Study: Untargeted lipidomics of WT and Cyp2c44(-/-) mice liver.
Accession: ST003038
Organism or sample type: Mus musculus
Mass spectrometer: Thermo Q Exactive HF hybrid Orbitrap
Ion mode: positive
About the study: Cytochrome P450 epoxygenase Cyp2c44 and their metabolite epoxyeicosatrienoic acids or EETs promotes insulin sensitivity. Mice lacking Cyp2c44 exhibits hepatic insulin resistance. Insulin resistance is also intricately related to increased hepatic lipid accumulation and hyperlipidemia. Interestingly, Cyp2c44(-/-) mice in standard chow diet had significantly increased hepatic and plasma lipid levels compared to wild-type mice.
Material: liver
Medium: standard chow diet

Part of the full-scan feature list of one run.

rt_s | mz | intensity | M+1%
472 | 209.081 | 1.5e6 | -
472 | 698.535 | 1.1e6 | -
473 | 477.466 | 5.9e6 | 29
473 | 445.004 | 4.2e6 | -
473 | 449.707 | 4.1e6 | 33
473 | 816.555 | 3.6e6 | 54
473 | 796.513 | 3.4e6 | 53
473 | 546.450 | 2.4e6 | 48
473 | 470.455 | 2.3e6 | -
473 | 573.429 | 2.1e6 | -
473 | 714.508 | 1.7e6 | -
473 | 491.383 | 1.7e6 | -
473 | 450.718 | 1.3e6 | -
473 | 637.523 | 1.2e6 | -
473 | 699.541 | 1.1e6 | 53
473 | 808.585 | 9.0e5 | -
474 | 900.561 | 8.2e6 | 45
474 | 931.643 | 6.8e6 | 56
474 | 331.190 | 5.3e6 | 24
474 | 449.698 | 5.0e6 | -
474 | 445.013 | 5.0e6 | -
474 | 728.523 | 4.7e6 | 44
474 | 506.419 | 2.2e6 | 40
474 | 365.304 | 2.1e6 | -
474 | 739.507 | 1.9e6 | 56
474 | 258.170 | 1.7e6 | -
474 | 227.674 | 1.6e6 | -
474 | 580.456 | 1.5e6 | -
474 | 505.400 | 1.5e6 | -
474 | 998.582 | 1.4e6 | -
474 | 936.581 | 1.3e6 | -
474 | 349.201 | 1.2e6 | -
474 | 227.681 | 1.0e6 | -
474 | 227.925 | 1.0e6 | -
474 | 636.593 | 9.4e5 | -
474 | 241.143 | 9.1e5 | -
475 | 605.439 | 8.0e6 | 44
475 | 347.185 | 6.8e6 | 20
475 | 652.479 | 6.1e6 | 40
475 | 349.237 | 2.8e6 | 27
475 | 549.522 | 1.8e6 | 43
475 | 643.397 | 1.5e6 | -
475 | 437.326 | 1.5e6 | -
475 | 1073.762 | 1.2e6 | -
475 | 407.242 | 1.2e6 | -
475 | 565.461 | 1.1e6 | -
475 | 610.576 | 1.1e6 | -
475 | 468.403 | 9.8e5 | -
475 | 627.423 | 9.5e5 | -
475 | 289.179 | 6.4e6 | 17
475 | 479.481 | 6.1e6 | 34
475 | 801.585 | 4.9e6 | -
475 | 889.634 | 1.8e6 | -
475 | 850.546 | 1.0e6 | -
475 | 203.220 | 9.8e5 | -
476 | 874.545 | 6.5e6 | 50
476 | 780.517 | 5.8e6 | -
476 | 447.164 | 4.9e6 | 33
476 | 447.288 | 4.6e6 | -
476 | 870.601 | 3.3e6 | 64
476 | 1020.823 | 2.1e6 | 80
476 | 547.506 | 2.0e6 | 48
476 | 642.531 | 2.0e6 | -
476 | 300.987 | 1.7e6 | -
476 | 203.179 | 1.2e6 | -
476 | 597.488 | 1.1e6 | -
476 | 661.527 | 1.1e6 | -
476 | 507.476 | 1.1e6 | -
476 | 648.483 | 1.1e6 | -
477 | 880.586 | 7.1e6 | 67
477 | 736.492 | 6.3e6 | 42
477 | 790.539 | 2.8e6 | 67
477 | 459.346 | 2.7e6 | 33
477 | 841.580 | 2.5e6 | -
477 | 620.490 | 2.4e6 | 35
477 | 596.561 | 2.1e6 | 44
477 | 600.462 | 1.5e6 | -
477 | 668.546 | 1.5e6 | 44
477 | 213.638 | 1.3e6 | -
477 | 219.138 | 1.1e6 | -
477 | 653.517 | 1.0e6 | -
477 | 650.609 | 9.9e5 | -
477 | 361.273 | 9.9e5 | -
477 | 213.645 | 9.0e5 | -
478 | 814.560 | 9.1e6 | 50
478 | 526.518 | 4.1e6 | -
478 | 698.455 | 3.5e6 | 41
478 | 510.415 | 2.5e6 | 34
478 | 681.428 | 2.2e6 | -
478 | 618.474 | 1.6e6 | -
478 | 663.417 | 1.5e6 | -
478 | 509.491 | 1.1e6 | -
479 | 1584.096 | 9.5e6 | 97
479 | 429.372 | 7.8e6 | 27
479 | 622.504 | 7.7e6 | -
479 | 1560.094 | 6.6e6 | 86
479 | 470.365 | 4.5e6 | 31
479 | 782.496 | 3.7e6 | 43
479 | 1558.079 | 2.9e6 | 91
479 | 788.605 | 2.0e6 | 56
479 | 920.587 | 1.5e6 | 62
479 | 652.514 | 1.4e6 | -
479 | 630.474 | 1.1e6 | -
479 | 347.221 | 9.1e5 | -
480 | 201.134 | 3.2e6 | -
480 | 201.140 | 2.6e6 | -
480 | 670.490 | 2.1e6 | 39
480 | 786.564 | 1.8e6 | -
480 | 201.385 | 1.7e6 | -
480 | 805.646 | 1.6e6 | -
480 | 805.628 | 1.5e6 | -
480 | 826.535 | 1.5e6 | -
480 | 575.486 | 1.4e6 | -
480 | 201.391 | 1.4e6 | -
480 | 753.568 | 1.3e6 | -
480 | 524.406 | 1.2e6 | -
480 | 716.521 | 1.1e6 | -
480 | 710.455 | 1.1e6 | -
481 | 766.540 | 7.3e6 | 49
481 | 776.581 | 4.6e6 | 49
481 | 846.602 | 3.0e6 | 55
481 | 500.446 | 2.3e6 | -
481 | 483.418 | 1.7e6 | 26
481 | 652.551 | 1.4e6 | -
481 | 691.539 | 1.4e6 | -
481 | 664.514 | 1.0e6 | 56
481 | 599.502 | 2.9e6 | 40
481 | 589.483 | 2.8e6 | -
481 | 215.179 | 2.3e6 | -
481 | 771.517 | 1.4e6 | -
482 | 207.638 | 7.7e6 | 15
482 | 207.645 | 5.5e6 | 14
482 | 207.889 | 4.1e6 | -
482 | 724.470 | 3.9e6 | 52
482 | 207.895 | 2.9e6 | -
482 | 852.550 | 2.1e6 | 53
482 | 717.557 | 1.6e6 | 49
482 | 906.598 | 1.4e6 | -
483 | 517.343 | 3.3e6 | 39
483 | 534.370 | 3.2e6 | 33
483 | 824.633 | 2.7e6 | -
483 | 748.548 | 2.1e6 | 41
483 | 626.478 | 2.1e6 | -
483 | 677.432 | 2.0e6 | -
483 | 838.543 | 1.7e6 | 61
483 | 837.585 | 1.5e6 | -
483 | 575.463 | 1.2e6 | -
484 | 938.745 | 9.0e6 | 66
484 | 623.505 | 5.1e6 | -
484 | 736.491 | 4.0e6 | -
484 | 840.589 | 3.7e6 | 61
484 | 1592.066 | 3.4e6 | 110
484 | 926.577 | 2.4e6 | 51
484 | 883.533 | 2.0e6 | 52
484 | 626.536 | 1.0e6 | -
485 | 809.588 | 4.9e6 | -
485 | 848.544 | 4.8e6 | 54
485 | 802.597 | 4.2e6 | 50
485 | 1525.006 | 2.6e6 | 51
485 | 666.494 | 2.5e6 | 47
485 | 478.388 | 2.4e6 | 29
485 | 624.593 | 2.3e6 | 55
485 | 617.442 | 1.1e6 | -
485 | 315.232 | 1.0e6 | -
486 | 810.550 | 5.9e6 | 28
486 | 835.563 | 2.9e6 | -
486 | 1542.050 | 2.8e6 | 96
486 | 640.494 | 2.7e6 | -
486 | 1585.101 | 2.4e6 | -
486 | 1566.049 | 2.1e6 | 105
486 | 201.134 | 1.8e6 | -
486 | 201.140 | 1.5e6 | -
486 | 821.590 | 1.4e6 | -
486 | 678.508 | 1.3e6 | 40
486 | 729.526 | 9.7e5 | -
487 | 574.483 | 9.5e6 | 36
487 | 539.445 | 7.1e6 | 36
487 | 704.523 | 5.3e6 | 47
487 | 590.479 | 3.9e6 | 38
487 | 823.561 | 3.5e6 | -
487 | 592.493 | 3.1e6 | 44
487 | 301.216 | 2.6e6 | 26
487 | 835.602 | 2.0e6 | -
487 | 650.535 | 1.7e6 | -
487 | 860.609 | 1.5e6 | -
487 | 317.211 | 1.4e6 | -
487 | 521.435 | 1.3e6 | -
487 | 750.589 | 9.8e5 | 47
487 | 1590.059 | 9.6e5 | -
487 | 573.451 | 9.1e6 | 41
487 | 571.435 | 7.0e6 | 44
487 | 283.205 | 6.5e6 | 22
487 | 583.471 | 1.2e6 | -
487 | 553.460 | 9.4e5 | -
488 | 742.539 | 4.1e6 | 39
488 | 347.185 | 3.4e6 | 24
488 | 1576.034 | 3.1e6 | -
488 | 842.591 | 2.2e6 | 43
488 | 820.546 | 2.1e6 | 84
488 | 462.146 | 1.9e6 | 41
488 | 512.430 | 1.5e6 | -
489 | 201.638 | 5.8e6 | 13
489 | 1594.079 | 5.6e6 | 97
489 | 790.575 | 4.5e6 | 50
489 | 201.644 | 4.4e6 | -
489 | 201.889 | 3.0e6 | -
489 | 865.573 | 2.8e6 | -
489 | 606.509 | 2.3e6 | 45
489 | 201.895 | 2.3e6 | -
489 | 866.590 | 1.8e6 | -
489 | 1549.099 | 1.7e6 | -
489 | 828.556 | 1.3e6 | -
490 | 1586.111 | 7.9e6 | 98
490 | 852.609 | 3.6e6 | 48
490 | 882.600 | 2.5e6 | 64
490 | 764.559 | 2.3e6 | 48
490 | 1510.079 | 2.3e6 | 96
490 | 565.462 | 1.6e6 | -
490 | 300.993 | 1.3e6 | -
491 | 1560.096 | 9.2e6 | 103
491 | 859.535 | 7.3e6 | 59
491 | 1512.095 | 6.3e6 | 84
491 | 429.372 | 6.2e6 | 26
491 | 885.551 | 2.6e6 | 45
491 | 848.581 | 1.8e6 | 54
491 | 775.142 | 1.5e6 | -
491 | 594.582 | 1.4e6 | 47
491 | 569.491 | 1.2e6 | 45
491 | 751.390 | 1.0e6 | -
492 | 315.195 | 7.3e6 | 21
492 | 267.210 | 4.2e6 | 25
492 | 625.521 | 3.1e6 | 50
492 | 1518.049 | 2.3e6 | 89
492 | 705.554 | 2.3e6 | -
492 | 824.577 | 1.9e6 | -
492 | 567.477 | 1.5e6 | 48
492 | 1494.048 | 1.3e6 | 69
492 | 638.536 | 1.2e6 | 49
492 | 844.587 | 1.1e6 | 68
492 | 756.162 | 1.0e6 | -
492 | 273.185 | 9.1e5 | -
493 | 1544.063 | 3.7e6 | -
493 | 814.538 | 3.5e6 | 61
493 | 602.477 | 2.3e6 | 37
493 | 1371.006 | 2.1e6 | 75
494 | 858.600 | 4.0e6 | 58
494 | 816.591 | 3.8e6 | 59
494 | 783.464 | 1.1e6 | -
494 | 737.584 | 1.0e6 | -
495 | 810.528 | 9.3e6 | 48
495 | 822.600 | 9.2e6 | 54
495 | 1550.112 | 4.7e6 | 102
495 | 628.493 | 1.5e6 | -
495 | 1524.096 | 1.5e6 | -
495 | 836.543 | 9.0e5 | -
496 | 704.524 | 4.5e6 | 51
496 | 776.523 | 4.0e6 | 48
496 | 852.559 | 3.4e6 | 48
496 | 1574.112 | 2.7e6 | 101
496 | 766.574 | 1.9e6 | -
496 | 1395.003 | 1.5e6 | -
496 | 1556.067 | 1.4e6 | 93
496 | 1592.082 | 1.1e6 | -
496 | 806.685 | 4.4e6 | 46
496 | 806.430 | 3.2e6 | -
496 | 832.678 | 1.5e6 | -
498 | 806.642 | 6.7e6 | 45
498 | 300.986 | 1.4e6 | -
499 | 201.644 | 9.0e6 | -
499 | 201.889 | 6.1e6 | -
499 | 201.895 | 4.5e6 | -
499 | 1570.081 | 3.6e6 | 107
499 | 1545.070 | 3.1e6 | -
501 | 738.508 | 9.1e6 | 48
501 | 1550.111 | 6.1e6 | 99
501 | 1576.126 | 3.7e6 | 92
501 | 208.142 | 1.5e6 | -
501 | 208.148 | 1.0e6 | -
502 | 719.571 | 8.1e6 | 52
502 | 878.576 | 4.6e6 | 56
502 | 780.554 | 4.4e6 | -
502 | 539.444 | 4.0e6 | -
502 | 811.533 | 4.0e6 | -
502 | 285.221 | 3.9e6 | -
502 | 269.226 | 2.9e6 | -
502 | 489.392 | 2.7e6 | -
502 | 333.206 | 2.2e6 | -
502 | 267.210 | 2.0e6 | -
502 | 902.576 | 1.9e6 | -
502 | 538.555 | 1.6e6 | -
502 | 283.205 | 1.6e6 | -
502 | 826.594 | 1.6e6 | -
503 | 1522.078 | 3.3e6 | 88
503 | 202.141 | 3.2e6 | -
503 | 766.575 | 2.9e6 | 58
503 | 202.147 | 2.5e6 | -
503 | 202.393 | 1.6e6 | -
503 | 604.495 | 1.4e6 | -
503 | 202.398 | 1.3e6 | -
503 | 804.553 | 1.1e6 | -
504 | 783.488 | 5.2e6 | -
504 | 783.505 | 3.5e6 | -
504 | 391.025 | 1.2e6 | 53
504 | 391.276 | 1.1e6 | -
505 | 1572.095 | 8.6e6 | 101
505 | 1488.096 | 1.2e6 | -
507 | 790.575 | 9.5e6 | 51
507 | 706.539 | 9.2e6 | 47
507 | 1528.033 | 9.0e6 | 103
507 | 1554.045 | 3.9e6 | 114
507 | 536.164 | 3.6e6 | 47
507 | 523.449 | 3.5e6 | -
507 | 1496.064 | 2.4e6 | 94
508 | 1490.111 | 6.5e6 | 86
508 | 1578.142 | 5.8e6 | 93
508 | 656.524 | 2.6e6 | -
509 | 836.545 | 7.6e6 | 53
509 | 300.993 | 2.3e6 | -
509 | 738.647 | 2.2e6 | 43
509 | 759.961 | 1.2e6 | -
510 | 1461.133 | 4.4e6 | 84
510 | 379.026 | 1.8e6 | 44
510 | 379.276 | 1.7e6 | -
510 | 1517.359 | 1.5e6 | -
510 | 1515.899 | 1.5e6 | 104
510 | 1517.314 | 1.2e6 | -
510 | 379.041 | 9.5e5 | -
510 | 379.292 | 9.0e5 | -
511 | 758.506 | 5.7e6 | 50
511 | 758.441 | 2.2e6 | 50
511 | 758.721 | 1.3e6 | -
512 | 1566.143 | 6.3e6 | 101
512 | 887.566 | 1.2e6 | -
513 | 792.590 | 7.6e6 | 57
513 | 1530.045 | 3.9e6 | 94
513 | 1423.074 | 3.1e6 | 76
513 | 818.606 | 2.4e6 | 47
514 | 1498.081 | 8.3e6 | 92
514 | 632.525 | 6.8e6 | 43
514 | 1506.044 | 4.4e6 | 85
514 | 1555.149 | 4.1e6 | 61
514 | 1504.032 | 2.6e6 | 108
514 | 744.556 | 2.3e6 | -
514 | 729.590 | 1.5e6 | 42
514 | 627.534 | 1.4e6 | 38
514 | 1480.033 | 2.2e6 | -
514 | 1536.096 | 1.5e6 | -
514 | 769.548 | 1.3e6 | -
514 | 1530.145 | 1.2e6 | 107
515 | 1574.111 | 8.3e6 | 90
515 | 778.538 | 6.4e6 | 50
515 | 1587.202 | 5.3e6 | 93
515 | 1580.160 | 4.0e6 | 99
515 | 820.623 | 3.3e6 | 55
515 | 752.608 | 2.9e6 | -
515 | 880.591 | 2.7e6 | 48
515 | 774.544 | 2.4e6 | 57
516 | 720.554 | 9.2e6 | 44
516 | 600.498 | 5.9e6 | 37
516 | 834.157 | 3.6e6 | -
516 | 835.484 | 1.8e6 | -
517 | 203.179 | 8.7e6 | -
517 | 208.652 | 8.4e6 | 14
517 | 208.897 | 6.1e6 | -
517 | 208.903 | 4.2e6 | -
517 | 835.029 | 2.5e6 | -
517 | 580.602 | 1.2e6 | -
517 | 835.079 | 1.2e6 | -
518 | 1432.034 | 8.6e6 | 92
518 | 742.575 | 7.9e6 | 46
518 | 267.210 | 7.7e6 | 18
518 | 285.221 | 6.2e6 | 18
518 | 692.559 | 5.7e6 | -
518 | 1458.050 | 5.6e6 | 85
518 | 718.572 | 4.7e6 | 57
518 | 1489.100 | 4.3e6 | -
518 | 788.545 | 4.2e6 | 52
518 | 1482.048 | 4.0e6 | 84
518 | 862.629 | 3.9e6 | 60
518 | 806.571 | 3.8e6 | 61
518 | 708.556 | 3.3e6 | 45
518 | 567.477 | 3.0e6 | 42
518 | 369.351 | 2.9e6 | 33
518 | 606.509 | 2.7e6 | 49
518 | 550.627 | 2.5e6 | -
518 | 806.608 | 2.1e6 | -
518 | 1557.161 | 1.6e6 | -
518 | 1514.113 | 1.2e6 | 141
518 | 1538.107 | 1.0e6 | -
519 | 1582.176 | 8.3e6 | 92
519 | 854.627 | 6.6e6 | -
519 | 828.614 | 6.1e6 | 51
519 | 524.502 | 5.0e6 | -
519 | 918.608 | 3.0e6 | -
519 | 776.559 | 2.8e6 | 45
519 | 539.445 | 2.7e6 | -
519 | 629.551 | 2.0e6 | -
519 | 644.525 | 1.6e6 | 43
519 | 337.273 | 1.6e6 | -
519 | 780.550 | 1.2e6 | -
